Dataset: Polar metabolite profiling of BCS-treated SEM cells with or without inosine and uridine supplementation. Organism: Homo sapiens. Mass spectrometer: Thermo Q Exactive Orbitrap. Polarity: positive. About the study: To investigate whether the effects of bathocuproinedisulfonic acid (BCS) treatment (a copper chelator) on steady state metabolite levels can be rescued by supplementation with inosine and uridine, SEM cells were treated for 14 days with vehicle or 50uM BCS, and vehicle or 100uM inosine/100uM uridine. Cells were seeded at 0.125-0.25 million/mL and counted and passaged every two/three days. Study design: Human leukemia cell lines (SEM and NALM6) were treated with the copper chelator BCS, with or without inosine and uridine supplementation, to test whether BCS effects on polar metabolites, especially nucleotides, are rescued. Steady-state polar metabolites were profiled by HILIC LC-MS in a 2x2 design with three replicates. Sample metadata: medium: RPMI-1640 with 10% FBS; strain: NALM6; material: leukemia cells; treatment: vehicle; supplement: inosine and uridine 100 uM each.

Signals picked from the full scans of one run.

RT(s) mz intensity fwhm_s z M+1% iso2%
407 188.128 9.6e4 13 - - -
407 135.102 8.5e4 9 - - -
408 269.039 8.6e5 13 - - -
408 137.035 2.2e5 17 - - -
408 830.456 1.4e5 22 - - -
408 362.121 1.4e5 8 - - -
408 366.115 1.3e5 10 - - -
408 179.064 1.1e5 16 - - -
408 101.071 1.0e5 20 - - -
408 371.315 9.5e4 6 - - -
409 365.107 1.3e5 20 - - -
409 461.207 1.3e5 21 - - -
409 413.021 9.9e4 17 - - -
409 285.013 9.5e4 6 - - -
409 236.014 9.5e4 13 - - -
410 155.045 2.1e5 27 - - -
410 376.117 1.2e5 13 - - -
410 420.319 1.1e5 10 - - -
410 296.114 1.1e5 9 - - -
411 666.131 4.1e5 16 - - -
411 322.008 1.7e5 15 - - -
411 424.363 1.4e5 16 - - -
411 199.144 9.8e4 13 - - -
411 153.091 8.8e4 6 - - -
411 361.208 8.8e4 10 - - -
411 87.399 7.8e4 9 - - -
413 127.061 3.3e5 53 - - -
413 173.021 2.2e5 15 - - -
413 259.092 1.2e5 12 - - -
413 330.102 9.8e4 9 - - -
413 393.102 9.8e4 8 - - -
414 122.076 8.4e5 13 - - -
414 122.074 4.9e5 18 - - -
414 368.131 3.4e5 12 - - -
414 122.071 2.7e5 13 - - -
414 116.075 2.5e5 18 - - -
414 438.100 2.4e5 14 - - -
414 159.076 2.1e5 35 - - -
414 157.097 1.0e5 9 - - -
415 105.074 5.7e5 25 - - -
